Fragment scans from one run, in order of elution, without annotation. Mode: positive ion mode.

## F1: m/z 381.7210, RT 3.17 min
  89.0582 [56]
  133.0878 [22]
  143.9718 [28]
  195.1014 [34]
  197.1316 [25]
  257.1569 [25]
  259.1413 [25]
  265.1606 [47]
  300.1762 [27]
  313.1886 [22]
  362.7210 [21]
  373.2160 [100]
  380.1889 [22]
  381.7249 [22]

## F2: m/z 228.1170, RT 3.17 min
  182.9814 [100]
  186.9688 [68]
  207.8867 [16]

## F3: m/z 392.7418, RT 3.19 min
  89.0605 [36]
  90.0652 [10]
  133.0874 [100]
  155.1044 [10]
  175.0950 [18]
  177.1122 [67]
  207.1361 [10]
  210.1163 [22]
  221.1369 [13]
  265.3114 [10]
  283.1849 [11]
  368.1759 [12]
  384.2272 [21]
  391.1966 [10]

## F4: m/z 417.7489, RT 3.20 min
  86.0603 [81]
  90.0673 [99]
  133.0855 [100]
  177.0625 [91]
  188.9399 [58]
  221.1418 [61]
  253.1748 [93]
  303.1033 [87]
  309.1666 [80]
  344.1595 [72]
  351.8815 [74]
  391.1926 [76]
  397.2479 [58]
  415.2943 [59]

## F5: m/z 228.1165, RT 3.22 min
  115.0355 [11]
  154.8183 [3]
  169.8690 [8]
  186.9573 [16]
  211.9440 [6]
  228.1199 [100]

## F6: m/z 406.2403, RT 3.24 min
  89.0610 [64]
  90.0617 [9]
  133.0874 [74]
  155.0860 [10]
  177.1142 [66]
  178.1158 [11]
  189.1192 [11]
  193.0485 [100]
  194.0544 [18]
  195.0642 [11]
  221.1435 [17]
  363.2155 [9]
  387.1605 [19]
  388.1629 [11]

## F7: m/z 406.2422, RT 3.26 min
  89.0591 [78]
  103.0408 [17]
  124.0767 [19]
  131.0754 [22]
  133.0859 [100]
  177.1134 [71]
  193.0515 [25]
  219.1027 [18]
  221.1353 [49]
  222.1438 [21]
  238.0869 [23]
  244.0870 [18]
  309.1946 [18]
  406.2436 [35]

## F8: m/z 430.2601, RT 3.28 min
  89.0599 [58]
  103.0433 [20]
  133.0860 [100]
  147.0656 [27]
  173.0875 [18]
  174.1685 [19]
  178.1032 [19]
  217.1066 [20]
  228.1201 [23]
  251.1247 [16]
  269.1150 [17]
  296.0285 [16]
  421.7398 [28]
  428.2490 [21]

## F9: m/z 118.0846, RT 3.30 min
  96.5512 [4]
  118.0881 [100]

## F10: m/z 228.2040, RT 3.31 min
  105.0362 [16]
  149.0619 [12]
  156.1389 [16]
  157.1422 [13]
  165.9523 [5]
  175.1771 [14]
  183.1493 [100]
  186.9578 [18]
  208.0691 [11]
  211.0908 [10]
  211.1250 [12]
  228.2072 [33]

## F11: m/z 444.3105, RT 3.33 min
  89.0623 [18]
  103.0403 [16]
  103.0761 [13]
  133.0821 [24]
  177.1127 [19]
  199.1178 [17]
  207.1252 [12]
  237.8877 [13]
  369.2489 [12]
  427.2897 [100]
  428.2927 [19]
  429.2892 [17]
  442.3237 [16]
  444.3102 [24]

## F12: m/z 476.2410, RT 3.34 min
  88.0500 [43]
  89.0658 [51]
  133.0860 [72]
  160.0451 [52]
  182.0608 [46]
  193.0513 [35]
  233.0460 [35]
  293.0819 [39]
  323.2321 [36]
  399.2030 [39]
  407.1093 [47]
  431.2024 [34]
  474.3609 [52]
  476.2425 [100]

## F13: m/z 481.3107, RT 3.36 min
  133.0871 [100]
  216.1947 [49]
  323.2269 [54]
  329.1040 [43]
  359.1040 [53]
  435.8745 [80]
  442.2964 [52]
  450.2654 [50]
  461.2139 [59]
  472.8100 [69]
  473.3332 [67]
  478.3069 [45]
  479.2358 [51]
  479.7468 [50]

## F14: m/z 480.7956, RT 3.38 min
  89.0607 [87]
  133.0867 [100]
  134.0891 [22]
  177.1133 [77]
  199.1301 [16]
  208.1268 [17]
  221.1392 [32]
  228.1184 [20]
  254.1418 [29]
  265.1758 [22]
  472.2919 [28]
  472.7993 [19]
  479.2476 [34]
  480.8008 [20]

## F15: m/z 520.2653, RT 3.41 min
  163.0755 [94]
  217.0699 [78]
  221.1417 [96]
  230.1519 [77]
  233.0656 [76]
  237.0777 [85]
  238.1510 [81]
  265.1754 [100]
  324.8947 [92]
  451.0768 [77]
  474.2417 [96]
  475.2170 [81]
  476.2415 [97]
  517.3967 [83]

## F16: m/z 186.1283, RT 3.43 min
  99.0659 [18]
  117.9366 [22]
  127.0950 [22]
  128.9450 [15]
  144.0882 [14]
  145.1066 [21]
  145.9514 [13]
  146.1076 [10]
  163.1165 [100]
  163.1428 [21]
  163.1764 [16]
  163.2061 [6]
  163.9459 [17]
  186.1263 [41]

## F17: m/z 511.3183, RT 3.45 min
  89.0562 [56]
  102.0693 [40]
  133.0846 [100]
  147.0736 [61]
  177.1152 [61]
  191.0921 [69]
  219.1199 [39]
  403.1086 [41]
  502.8268 [45]
  503.3156 [43]
  503.8223 [65]
  505.2940 [40]
  508.2782 [49]
  509.2844 [65]

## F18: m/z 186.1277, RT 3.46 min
  75.0228 [27]
  103.0547 [26]
  123.0753 [29]
  125.0845 [19]
  125.9861 [31]
  127.0960 [29]
  127.9689 [5]
  163.1167 [100]
  168.1035 [12]
  186.1302 [62]

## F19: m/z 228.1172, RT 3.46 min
  124.9592 [8]
  181.0564 [8]
  183.1499 [7]
  221.0439 [7]
  228.1211 [100]

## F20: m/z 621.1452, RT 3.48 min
  248.9841 [14]
  249.0730 [13]
  305.0078 [13]
  311.0826 [100]
  312.0786 [21]
  331.9455 [18]
  333.0533 [16]
  334.0846 [13]
  355.0459 [16]
  393.9712 [26]
  415.9878 [14]
  452.0209 [13]
  515.2463 [16]
  540.0046 [39]

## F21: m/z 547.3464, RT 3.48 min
  87.0408 [26]
  89.0619 [26]
  133.0865 [94]
  147.0633 [24]
  150.1128 [20]
  177.1131 [100]
  210.1137 [28]
  333.0703 [23]
  399.2596 [27]
  509.4480 [29]
  527.3050 [22]
  538.3080 [37]
  545.3060 [27]
  547.3461 [40]

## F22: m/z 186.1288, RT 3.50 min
  88.8618 [9]
  89.0443 [15]
  111.0805 [15]
  145.1059 [43]
  145.9511 [10]
  146.9713 [13]
  163.1169 [100]
  171.0798 [17]
  172.8998 [7]
  181.1249 [16]
  182.1330 [12]
  186.1304 [79]

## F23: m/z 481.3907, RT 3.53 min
  201.1131 [11]
  241.1130 [14]
  283.1466 [16]
  286.2015 [13]
  297.0379 [12]
  423.3470 [11]
  425.2243 [14]
  431.2041 [11]
  435.1189 [15]
  442.2817 [14]
  459.0921 [11]
  468.2871 [13]
  479.2208 [13]
  481.3949 [100]

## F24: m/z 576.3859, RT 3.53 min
  89.0595 [30]
  131.0741 [26]
  133.0863 [100]
  155.0985 [28]
  177.1113 [56]
  193.0524 [28]
  221.1418 [29]
  237.0774 [40]
  559.3664 [28]
  563.2635 [57]
  568.8513 [89]
  569.3483 [77]
  571.3344 [46]
  574.3885 [30]

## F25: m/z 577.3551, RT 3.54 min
  89.0606 [46]
  103.0409 [22]
  133.0863 [91]
  177.1125 [32]
  193.0494 [100]
  221.1389 [32]
  281.1066 [34]
  559.3641 [38]
  563.2725 [53]
  568.8542 [45]
  569.3627 [33]
  569.8520 [51]
  571.3344 [43]
  577.3637 [61]

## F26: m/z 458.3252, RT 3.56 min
  103.0738 [12]
  147.1029 [20]
  219.1627 [16]
  245.1411 [10]
  259.1100 [15]
  281.1977 [15]
  307.2060 [12]
  383.2578 [13]
  398.0993 [15]
  425.9417 [11]
  441.2593 [11]
  441.3085 [100]
  442.3111 [22]
  456.3199 [10]

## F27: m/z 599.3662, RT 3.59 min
  87.0406 [28]
  89.0614 [78]
  102.0685 [37]
  103.0405 [50]
  133.0847 [75]
  177.1152 [100]
  191.0880 [26]
  194.0527 [25]
  236.8199 [30]
  254.1410 [29]
  302.6806 [25]
  347.2325 [28]
  574.2814 [31]
  590.8713 [40]

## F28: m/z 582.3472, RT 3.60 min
  89.0590 [62]
  133.0866 [100]
  135.0894 [41]
  155.0999 [45]
  177.1193 [41]
  200.1278 [49]
  214.0770 [33]
  228.1305 [38]
  244.0812 [40]
  300.1857 [34]
  353.2160 [35]
  433.0546 [39]
  555.8135 [34]
  564.2980 [36]

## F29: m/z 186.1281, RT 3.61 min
  75.0262 [16]
  99.0663 [6]
  113.0963 [11]
  127.0899 [12]
  128.9343 [6]
  139.1148 [8]
  140.1128 [7]
  143.9929 [6]
  145.1034 [41]
  146.0985 [8]
  162.9995 [6]
  163.1166 [68]
  181.1256 [5]
  186.1318 [100]

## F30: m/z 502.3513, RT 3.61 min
  115.0730 [12]
  117.0946 [16]
  147.1114 [13]
  163.0969 [11]
  174.0615 [16]
  243.1353 [10]
  249.1640 [13]
  295.1958 [14]
  435.2452 [11]
  443.1674 [10]
  457.0751 [10]
  463.0837 [11]
  465.2622 [11]
  485.3323 [100]

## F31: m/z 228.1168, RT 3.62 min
  100.0466 [96]
  124.9559 [100]
  201.0634 [90]
  208.0822 [84]
  211.1286 [72]

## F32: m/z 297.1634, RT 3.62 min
  111.1205 [27]
  179.1342 [26]
  186.1279 [30]
  207.1474 [22]
  215.1344 [22]
  233.1523 [96]
  234.1615 [26]
  251.1626 [100]
  256.1681 [22]
  277.1739 [22]
  279.1151 [27]
  279.1400 [24]
  281.1160 [21]
  295.1402 [22]

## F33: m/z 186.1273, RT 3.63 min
  75.0254 [8]
  83.0874 [13]
  125.0976 [13]
  128.0992 [8]
  133.1021 [6]
  145.1049 [21]
  146.0997 [8]
  155.0720 [9]
  163.1164 [74]
  164.0650 [5]
  164.1187 [14]
  168.1295 [9]
  181.1233 [5]
  186.1285 [100]

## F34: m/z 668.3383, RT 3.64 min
  133.0878 [11]
  177.1142 [14]
  193.0501 [97]
  228.1187 [9]
  237.0717 [44]
  325.1336 [14]
  369.1511 [8]
  375.2217 [8]
  622.0262 [46]
  623.0337 [9]
  633.3116 [8]
  651.3262 [27]
  652.3214 [18]
  668.3476 [100]

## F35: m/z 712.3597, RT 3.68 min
  177.1131 [15]
  193.0471 [100]
  194.0479 [15]
  221.1415 [23]
  237.0742 [59]
  281.1015 [21]
  325.1254 [14]
  349.1874 [12]
  350.1745 [13]
  439.2643 [15]
  695.3530 [40]
  696.3624 [18]
  698.3837 [12]
  709.4774 [14]

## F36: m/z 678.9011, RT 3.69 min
  133.0853 [100]
  175.1010 [28]
  177.1117 [53]
  183.0267 [31]
  198.0961 [28]
  221.1451 [25]
  250.1041 [26]
  262.1299 [35]
  295.6903 [26]
  326.2183 [24]
  635.3994 [33]
  643.8948 [25]
  656.9343 [36]
  677.3727 [30]

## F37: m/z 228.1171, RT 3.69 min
  128.1514 [3]
  183.1651 [17]
  209.1184 [25]
  228.1164 [100]

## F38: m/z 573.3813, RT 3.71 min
  87.0464 [62]
  101.0569 [100]
  133.0874 [54]
  133.1037 [54]
  205.1476 [68]
  221.1358 [56]
  229.0087 [53]
  279.0660 [49]
  413.2743 [57]
  544.7034 [55]
  546.9824 [64]
  553.3704 [60]
  570.4170 [98]
  571.4297 [55]

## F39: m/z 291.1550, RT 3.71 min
  97.0639 [41]
  105.0718 [51]
  107.0897 [100]
  193.0851 [43]
  195.1377 [68]
  209.1330 [47]
  218.8661 [45]
  227.1457 [69]
  245.1200 [48]
  245.1500 [95]
  251.1460 [56]
  255.1626 [44]
  273.1812 [48]
  275.2666 [51]

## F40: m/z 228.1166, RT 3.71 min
  109.1018 [11]
  145.0040 [10]
  170.0007 [3]
  228.1203 [100]

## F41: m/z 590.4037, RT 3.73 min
  89.0587 [10]
  103.0753 [13]
  133.0877 [12]
  147.1055 [14]
  186.1246 [14]
  189.1127 [10]
  203.1057 [12]
  309.1051 [13]
  422.6777 [14]
  538.2568 [12]
  573.3856 [30]
  584.8242 [10]
  588.3920 [14]
  590.4113 [100]

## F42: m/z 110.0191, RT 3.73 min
  87.0048 [32]
  89.5063 [66]
  92.1776 [8]
  94.0628 [6]
  98.5121 [100]
  98.5944 [8]
  98.7670 [5]
  99.1408 [13]

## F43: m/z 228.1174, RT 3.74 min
  105.9368 [41]
  147.1259 [48]
  147.9504 [13]
  156.0712 [55]
  187.0619 [49]
  190.0018 [40]
  212.1645 [100]
  219.9319 [19]

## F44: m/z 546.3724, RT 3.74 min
  117.0562 [23]
  133.0910 [30]
  134.0869 [30]
  164.1664 [34]
  177.1139 [22]
  205.1187 [22]
  230.1246 [22]
  313.2105 [28]
  355.6984 [28]
  356.2604 [21]
  430.9436 [22]
  529.3584 [100]
  536.9603 [24]
  544.3722 [44]

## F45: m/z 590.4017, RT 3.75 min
  101.0623 [9]
  103.0433 [8]
  147.1027 [15]
  177.1143 [8]
  182.1566 [8]
  265.1737 [7]
  293.1879 [10]
  342.6937 [7]
  564.3273 [7]
  573.3444 [11]
  573.3870 [22]
  574.3768 [14]
  588.4133 [7]
  590.4082 [100]

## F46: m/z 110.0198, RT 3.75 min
  98.5114 [100]
  99.5132 [34]
  102.6230 [5]
  106.5549 [12]
  106.5923 [11]

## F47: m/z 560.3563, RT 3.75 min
  87.0432 [17]
  146.0904 [13]
  163.0720 [13]
  171.1105 [17]
  228.1189 [17]
  233.1481 [18]
  468.2852 [14]
  508.3303 [16]
  526.4352 [16]
  526.6008 [18]
  543.3475 [21]
  558.3427 [14]
  558.6337 [15]
  560.3618 [100]

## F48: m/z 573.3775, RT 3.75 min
  89.0636 [41]
  95.0438 [43]
  103.0911 [32]
  125.0919 [31]
  161.1154 [43]
  175.1300 [34]
  191.1210 [32]
  221.1442 [34]
  235.1553 [57]
  249.1815 [41]
  321.2284 [37]
  439.0859 [41]
  526.3546 [37]
  573.3849 [100]

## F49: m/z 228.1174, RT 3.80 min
  179.9185 [3]
  181.1212 [11]
  185.9880 [9]
  200.9664 [13]
  204.9625 [12]
  228.1194 [100]

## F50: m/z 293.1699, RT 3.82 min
  151.0801 [9]
  159.0789 [6]
  173.0973 [6]
  201.1605 [13]
  217.1407 [6]
  219.1734 [11]
  229.1591 [37]
  229.2310 [5]
  247.1690 [100]
  248.1714 [26]
  249.2028 [5]
  275.1643 [11]
  275.1937 [6]
  288.1955 [6]

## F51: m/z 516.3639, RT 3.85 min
  115.9605 [20]
  129.0896 [20]
  161.1137 [19]
  193.1433 [20]
  220.1241 [14]
  233.0658 [17]
  253.1508 [16]
  307.2145 [19]
  325.2233 [27]
  381.0431 [15]
  499.3452 [93]
  500.3547 [29]
  514.3521 [14]
  516.3709 [100]

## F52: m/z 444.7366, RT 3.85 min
  193.0468 [100]
  196.9554 [37]
  197.1355 [46]
  230.1586 [39]
  241.1252 [36]
  254.1514 [47]
  265.2157 [33]
  266.1653 [39]
  329.1390 [45]
  360.1780 [43]
  366.1147 [39]
  375.2339 [42]
  429.2205 [38]
  442.3014 [58]

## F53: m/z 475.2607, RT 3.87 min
  103.0791 [18]
  133.0910 [20]
  143.1028 [18]
  191.1267 [18]
  193.0514 [100]
  237.0720 [21]
  259.1162 [23]
  289.1497 [17]
  380.2215 [18]
  456.3354 [25]
  458.2416 [21]
  466.7491 [17]
  469.2269 [23]
  473.2139 [17]

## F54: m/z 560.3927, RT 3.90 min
  131.0684 [25]
  133.0895 [15]
  147.1047 [25]
  177.1111 [30]
  206.0516 [14]
  228.1237 [16]
  323.1162 [18]
  331.7047 [13]
  360.6768 [15]
  486.9688 [16]
  497.0510 [14]
  543.3825 [41]
  558.3425 [24]
  560.4010 [100]

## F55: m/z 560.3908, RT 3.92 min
  89.0592 [26]
  103.0401 [22]
  103.0744 [31]
  147.1047 [39]
  203.1241 [17]
  212.1407 [17]
  226.1236 [17]
  269.0876 [35]
  295.1593 [15]
  338.0782 [19]
  440.2138 [18]
  535.0037 [22]
  543.3730 [70]
  560.3947 [100]

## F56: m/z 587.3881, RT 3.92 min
  104.0779 [20]
  133.0866 [100]
  161.1127 [22]
  176.0976 [21]
  177.1114 [88]
  179.1288 [20]
  205.1464 [69]
  247.1648 [25]
  247.1972 [23]
  269.1290 [35]
  376.2586 [20]
  385.1619 [21]
  523.0618 [31]
  585.3065 [20]

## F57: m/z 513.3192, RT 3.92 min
  131.0726 [35]
  133.0869 [25]
  193.0499 [100]
  215.1429 [29]
  237.0774 [65]
  238.0831 [38]
  253.2138 [23]
  273.7185 [23]
  309.1956 [25]
  324.2057 [23]
  409.1627 [27]
  412.9611 [31]
  428.2228 [25]
  470.2360 [26]

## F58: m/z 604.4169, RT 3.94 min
  89.0592 [45]
  133.0857 [100]
  159.0669 [25]
  177.1119 [25]
  178.1172 [25]
  265.1628 [24]
  295.1929 [23]
  486.7477 [36]
  587.3990 [36]
  588.3954 [27]
  601.5823 [28]
  602.3609 [26]
  602.4020 [24]
  602.4484 [29]

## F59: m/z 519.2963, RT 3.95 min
  122.0641 [18]
  133.0816 [17]
  184.1422 [17]
  193.0495 [100]
  228.1213 [16]
  232.1273 [14]
  291.1624 [16]
  338.0091 [17]
  435.2150 [19]
  459.2746 [15]
  461.2416 [20]
  463.2603 [17]
  510.7728 [20]
  517.7321 [19]

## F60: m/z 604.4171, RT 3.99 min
  89.0556 [14]
  133.0854 [18]
  134.0931 [15]
  228.1172 [19]
  233.0681 [13]
  261.1371 [17]
  305.1420 [18]
  309.1849 [14]
  576.2624 [14]
  587.4025 [26]
  588.4084 [24]
  592.3071 [17]
  602.3970 [21]
  604.4171 [100]

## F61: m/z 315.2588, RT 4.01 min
  103.0784 [6]
  163.1134 [6]
  212.2011 [100]
  213.2081 [9]
  270.1831 [4]

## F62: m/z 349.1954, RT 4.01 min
  159.0887 [28]
  159.1160 [32]
  172.1188 [40]
  217.1258 [47]
  239.1761 [27]
  253.1891 [28]
  257.1940 [100]
  258.1946 [45]
  262.1451 [27]
  286.1902 [26]
  303.1963 [26]
  331.1573 [32]
  331.1892 [53]
  340.6525 [29]

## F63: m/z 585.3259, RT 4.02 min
  89.0639 [53]
  133.0860 [84]
  177.1196 [74]
  178.1202 [29]
  191.1233 [32]
  193.0464 [100]
  226.0602 [30]
  237.0788 [46]
  258.1549 [29]
  521.7269 [33]
  529.2337 [46]
  540.0729 [30]
  568.8380 [33]
  579.8102 [45]

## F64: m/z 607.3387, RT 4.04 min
  89.0947 [27]
  177.1112 [31]
  193.0473 [89]
  237.0776 [100]
  281.1978 [26]
  376.1864 [22]
  401.1949 [21]
  410.0941 [25]
  528.1835 [21]
  541.0328 [21]
  560.7834 [35]
  587.3921 [22]
  598.8289 [37]
  601.3414 [27]

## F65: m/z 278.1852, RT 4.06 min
  91.0540 [14]
  105.0704 [24]
  117.0704 [22]
  155.0836 [17]
  178.0757 [13]
  179.0858 [15]
  191.0863 [37]
  192.0895 [19]
  203.0885 [10]
  204.0937 [15]
  205.0994 [13]
  218.1108 [27]
  233.1330 [100]
  234.1342 [22]

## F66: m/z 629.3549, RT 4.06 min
  89.0599 [43]
  133.0848 [34]
  149.0226 [38]
  177.0553 [30]
  193.0497 [82]
  227.1820 [31]
  231.0993 [35]
  237.0682 [100]
  265.1657 [32]
  294.6853 [45]
  331.1738 [56]
  390.1997 [33]
  592.1027 [33]
  621.3522 [39]

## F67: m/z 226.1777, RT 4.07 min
  152.8578 [9]
  166.9993 [51]
  188.1116 [23]
  208.1664 [5]
  226.1762 [100]

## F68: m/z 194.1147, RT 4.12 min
  193.0488 [100]
  194.1225 [19]
  194.1774 [4]

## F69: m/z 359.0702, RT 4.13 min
  149.0242 [18]
  193.0487 [100]
  194.0519 [7]
  341.0635 [19]
  359.0736 [24]

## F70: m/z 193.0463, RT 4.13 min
  129.0169 [3]
  135.0447 [1]
  149.0248 [18]
  150.0250 [3]
  150.0433 [4]
  193.0499 [100]

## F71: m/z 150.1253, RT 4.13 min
  88.0170 [15]
  150.1286 [100]

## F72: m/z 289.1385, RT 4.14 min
  97.9922 [56]
  140.8965 [32]
  160.0793 [24]
  161.0634 [79]
  173.1339 [64]
  181.1242 [59]
  182.0644 [11]
  184.1789 [83]
  199.0977 [69]
  253.1568 [100]

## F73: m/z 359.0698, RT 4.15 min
  149.0051 [5]
  149.0226 [4]
  193.0493 [100]
  194.0531 [23]
  244.0201 [4]
  268.9731 [5]
  297.0430 [5]
  341.0665 [11]
  341.2581 [6]
  359.0741 [36]

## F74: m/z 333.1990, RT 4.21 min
  139.0416 [21]
  161.1369 [22]
  190.1282 [22]
  227.1467 [29]
  237.1613 [22]
  259.1372 [25]
  261.1794 [20]
  269.1893 [100]
  270.1944 [36]
  271.2068 [52]
  283.1500 [23]
  289.1793 [28]
  297.1791 [22]
  315.1930 [39]

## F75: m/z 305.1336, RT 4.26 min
  85.1082 [84]
  119.0834 [77]
  133.1010 [63]
  187.0741 [100]
  187.1476 [64]
  193.1033 [73]
  198.1582 [94]
  200.1528 [80]
  213.1264 [65]
  251.1264 [85]
  257.1806 [94]
  259.1436 [99]
  268.2122 [70]
  285.1653 [76]

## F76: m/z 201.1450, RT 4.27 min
  85.0332 [100]
  97.9450 [48]
  127.1141 [56]
  142.9296 [55]
  147.1138 [43]
  175.1532 [67]
  179.9641 [80]

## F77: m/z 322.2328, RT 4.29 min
  121.0918 [22]
  137.0633 [17]
  137.1042 [24]
  201.1322 [17]
  229.1593 [27]
  232.1808 [17]
  250.9939 [14]
  257.1795 [19]
  263.0904 [22]
  277.1467 [17]
  277.1828 [100]
  279.1855 [16]
  288.2007 [15]
  322.2344 [15]

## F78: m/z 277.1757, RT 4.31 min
  107.0498 [7]
  123.0835 [11]
  135.0817 [8]
  149.0975 [19]
  156.0907 [7]
  203.1496 [7]
  213.1642 [11]
  214.1697 [8]
  219.1353 [7]
  231.1743 [100]
  232.1781 [16]
  259.1701 [48]
  260.1732 [9]
  275.1648 [20]

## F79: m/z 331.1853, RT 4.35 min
  157.0649 [4]
  171.0823 [3]
  194.1122 [3]
  203.1068 [41]
  204.1088 [2]
  215.1038 [10]
  227.1430 [3]
  229.1209 [8]
  267.1735 [3]
  269.1886 [4]
  285.1841 [7]
  287.1963 [4]
  313.1794 [6]
  331.1902 [100]

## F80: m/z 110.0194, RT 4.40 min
  89.5080 [100]
  90.5094 [34]
  98.5107 [83]

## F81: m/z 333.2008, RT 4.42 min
  207.0999 [4]
  227.1802 [7]
  239.1818 [7]
  241.1906 [4]
  252.1978 [4]
  257.1967 [6]
  259.2090 [4]
  269.1895 [10]
  273.1570 [5]
  287.2032 [5]
  303.1997 [24]
  304.2027 [5]
  331.1865 [4]
  333.2058 [100]

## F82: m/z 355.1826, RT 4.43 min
  123.1175 [72]
  133.1097 [52]
  194.0497 [51]
  201.1628 [55]
  227.0825 [55]
  229.1254 [44]
  281.1036 [54]
  288.9256 [50]
  290.2152 [75]
  293.2173 [51]
  303.2392 [64]
  303.2710 [45]
  333.7018 [55]
  335.2202 [100]

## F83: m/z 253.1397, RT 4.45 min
  121.0668 [17]
  121.1071 [32]
  123.1151 [36]
  145.1009 [22]
  153.0939 [27]
  162.1364 [20]
  163.1517 [47]
  190.1269 [15]
  207.1386 [66]
  208.1380 [29]
  219.1413 [26]
  235.1307 [100]
  236.1427 [22]
  251.2398 [17]

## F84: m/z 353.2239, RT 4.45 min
  161.1338 [11]
  207.1487 [13]
  243.2074 [44]
  244.2124 [13]
  253.1937 [9]
  271.2079 [47]
  287.2061 [19]
  288.2025 [9]
  289.2181 [100]
  290.2249 [17]
  299.2013 [10]
  317.2131 [9]
  335.2244 [78]
  351.2186 [8]

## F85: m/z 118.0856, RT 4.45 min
  108.8414 [2]
  118.0877 [100]

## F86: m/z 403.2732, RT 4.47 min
  255.2178 [4]
  270.2408 [100]
  271.2431 [26]
  360.2238 [4]
  403.2758 [11]

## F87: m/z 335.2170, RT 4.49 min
  147.0864 [22]
  173.1313 [33]
  201.1615 [38]
  211.1429 [26]
  243.2112 [32]
  271.1729 [19]
  271.2123 [49]
  272.2074 [25]
  289.2145 [78]
  307.2250 [22]
  317.2142 [82]
  318.2008 [23]
  321.6726 [16]
  335.2193 [100]

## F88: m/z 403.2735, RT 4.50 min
  226.2169 [100]
  227.2198 [11]
  270.2432 [17]
  403.2775 [4]

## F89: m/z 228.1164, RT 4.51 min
  81.0353 [87]
  95.0523 [81]
  124.9515 [81]
  185.1012 [100]
  195.0640 [80]
  200.1920 [55]
  216.1011 [52]
  217.9500 [90]
  226.2134 [46]

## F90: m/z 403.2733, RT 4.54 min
  77.0486 [23]
  118.0878 [28]
  139.0807 [19]
  165.1276 [28]
  177.0593 [18]
  209.1139 [22]
  226.2169 [100]
  226.2498 [31]
  227.2155 [37]
  234.1790 [29]
  270.2449 [49]
  270.2896 [23]
  297.1183 [27]
  343.1915 [22]

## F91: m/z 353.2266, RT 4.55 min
  121.1013 [8]
  135.1177 [7]
  207.1367 [14]
  219.1402 [16]
  243.2101 [37]
  271.2079 [22]
  288.2111 [5]
  289.2177 [100]
  290.2208 [22]
  291.2260 [5]
  317.2105 [6]
  335.2238 [72]
  336.2268 [10]
  353.2256 [7]

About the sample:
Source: Homo sapiens
Mass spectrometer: maXis
Preparation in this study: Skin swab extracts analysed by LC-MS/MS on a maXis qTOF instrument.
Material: skin swab extract
Title: skin swabs
